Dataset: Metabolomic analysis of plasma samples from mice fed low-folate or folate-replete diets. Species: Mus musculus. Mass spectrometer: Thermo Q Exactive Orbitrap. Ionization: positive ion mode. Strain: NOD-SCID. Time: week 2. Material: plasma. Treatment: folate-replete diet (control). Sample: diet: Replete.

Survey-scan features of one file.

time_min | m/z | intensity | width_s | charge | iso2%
13.20 | 144.927 | 1.1e5 | 34 | - | -
13.22 | 304.899 | 7.5e4 | 23 | - | -
13.27 | 220.925 | 1.3e5 | 31 | - | -
13.39 | 311.094 | 9.3e4 | 13 | - | -
13.41 | 966.524 | 1.0e5 | 10 | - | -
13.43 | 308.091 | 2.0e5 | 13 | - | -
13.43 | 246.181 | 1.4e5 | 18 | - | -
13.47 | 225.090 | 9.2e4 | 24 | - | -
13.49 | 207.051 | 1.9e5 | 25 | - | -
13.49 | 337.169 | 1.6e5 | 27 | - | -
13.49 | 192.080 | 1.4e5 | 29 | - | -
13.49 | 527.251 | 1.2e5 | 22 | - | -
13.51 | 358.200 | 4.5e5 | 28 | - | -
13.51 | 359.164 | 4.1e5 | 24 | - | -
13.51 | 130.081 | 3.3e5 | 12 | - | -
13.51 | 293.218 | 2.0e5 | 13 | - | -
13.51 | 210.109 | 1.6e5 | 29 | - | -
13.51 | 130.079 | 1.2e5 | 12 | - | -
13.51 | 315.200 | 1.0e5 | 10 | - | -
13.51 | 132.093 | 8.2e4 | 24 | - | -
13.53 | 147.118 | 3.3e5 | 16 | - | -
13.53 | 130.090 | 2.9e5 | 21 | - | -
13.53 | 147.065 | 2.0e5 | 16 | - | -
13.53 | 191.103 | 1.8e5 | 18 | - | -
13.53 | 130.047 | 1.7e5 | 11 | - | -
13.53 | 112.076 | 1.5e5 | 23 | - | -
13.53 | 185.069 | 1.3e5 | 28 | - | -
13.53 | 102.091 | 9.2e4 | 30 | - | -
13.53 | 130.094 | 7.9e4 | 17 | - | -
13.55 | 315.187 | 3.1e5 | 22 | 1 | 19
13.55 | 331.165 | 1.6e5 | 23 | - | -
13.55 | 74.023 | 8.5e4 | 12 | - | -
13.57 | 101.107 | 2.1e5 | 17 | - | -
13.57 | 154.124 | 1.8e5 | 21 | - | -
13.59 | 177.109 | 1.8e5 | 25 | - | -
13.59 | 447.347 | 8.9e4 | 58 | - | -
13.61 | 147.119 | 4.2e5 | 21 | - | -
13.61 | 130.091 | 3.6e5 | 21 | - | -
13.61 | 130.125 | 1.7e5 | 14 | - | -
13.61 | 84.044 | 8.0e4 | 27 | - | -
13.63 | 148.110 | 4.2e5 | 21 | - | -
13.63 | 147.160 | 2.0e5 | 10 | - | -
13.63 | 199.091 | 9.3e4 | 27 | - | -
13.65 | 413.164 | 1.2e5 | 22 | - | -
13.65 | 499.253 | 1.0e5 | 21 | - | -
13.67 | 147.120 | 2.5e5 | 17 | - | -
13.67 | 90.094 | 2.0e5 | 21 | - | -
13.67 | 477.270 | 1.3e5 | 16 | - | -
13.67 | 147.122 | 1.1e5 | 19 | - | -
13.69 | 136.100 | 1.8e5 | 19 | - | -
13.69 | 147.067 | 1.4e5 | 13 | - | -
13.69 | 130.048 | 1.3e5 | 13 | - | -
13.69 | 402.164 | 1.1e5 | 31 | - | -
13.69 | 353.147 | 9.4e4 | 27 | - | -
13.69 | 251.135 | 8.0e4 | 33 | - | -
13.71 | 147.108 | 2.4e5 | 6 | - | -
13.71 | 226.086 | 1.3e5 | 31 | - | -
13.75 | 363.046 | 9.2e4 | 39 | - | -
13.75 | 311.035 | 8.6e4 | 29 | - | -
13.79 | 209.075 | 1.1e5 | 19 | - | -
13.83 | 231.069 | 1.5e5 | 19 | - | -
13.87 | 853.682 | 1.9e5 | 11 | - | -
13.87 | 212.106 | 9.8e4 | 28 | - | -
13.89 | 910.527 | 2.0e5 | 11 | - | -
13.89 | 168.069 | 1.1e5 | 24 | - | -
13.89 | 165.088 | 7.7e4 | 19 | - | -
13.91 | 975.351 | 1.9e5 | 13 | - | -
13.93 | 853.556 | 3.0e5 | 12 | - | -
13.93 | 910.126 | 1.8e5 | 22 | 3 | -
13.93 | 980.849 | 1.2e5 | 13 | - | -
13.93 | 860.994 | 1.1e5 | 13 | - | -
13.95 | 853.430 | 3.5e5 | 11 | - | -
13.95 | 975.278 | 2.6e5 | 7 | - | -
13.95 | 853.243 | 2.6e5 | 7 | - | -
13.95 | 975.208 | 2.5e5 | 14 | - | -
13.95 | 910.193 | 2.2e5 | 17 | - | -
13.97 | 853.493 | 2.8e5 | 15 | - | -
13.97 | 975.065 | 2.8e5 | 5 | - | -
13.97 | 910.394 | 2.2e5 | 29 | - | -
13.97 | 758.605 | 1.3e5 | 8 | - | -
13.97 | 803.112 | 9.5e4 | 8 | - | -
13.97 | 909.995 | 8.5e4 | 10 | - | -
13.99 | 803.290 | 2.9e5 | 7 | - | -
13.99 | 858.554 | 2.0e5 | 7 | - | -
13.99 | 915.659 | 1.5e5 | 12 | - | -
14.01 | 910.260 | 3.0e5 | 10 | - | -
14.01 | 853.744 | 1.7e5 | 15 | - | -
14.01 | 980.990 | 1.4e5 | 6 | - | -
14.03 | 157.108 | 2.4e5 | 20 | - | -
14.03 | 803.230 | 1.9e5 | 12 | - | -
14.03 | 915.792 | 1.6e5 | 8 | - | -
14.03 | 803.171 | 1.5e5 | 19 | - | -
14.03 | 175.090 | 9.5e4 | 22 | - | -
14.03 | 983.854 | 8.0e4 | 12 | - | -
14.05 | 803.349 | 2.3e5 | 16 | - | -
14.05 | 975.422 | 2.1e5 | 13 | - | -
14.05 | 100.076 | 1.4e5 | 399 | - | -
14.05 | 918.459 | 1.1e5 | 13 | - | -
14.05 | 810.289 | 9.2e4 | 11 | - | -
14.05 | 617.179 | 7.6e4 | 22 | - | -
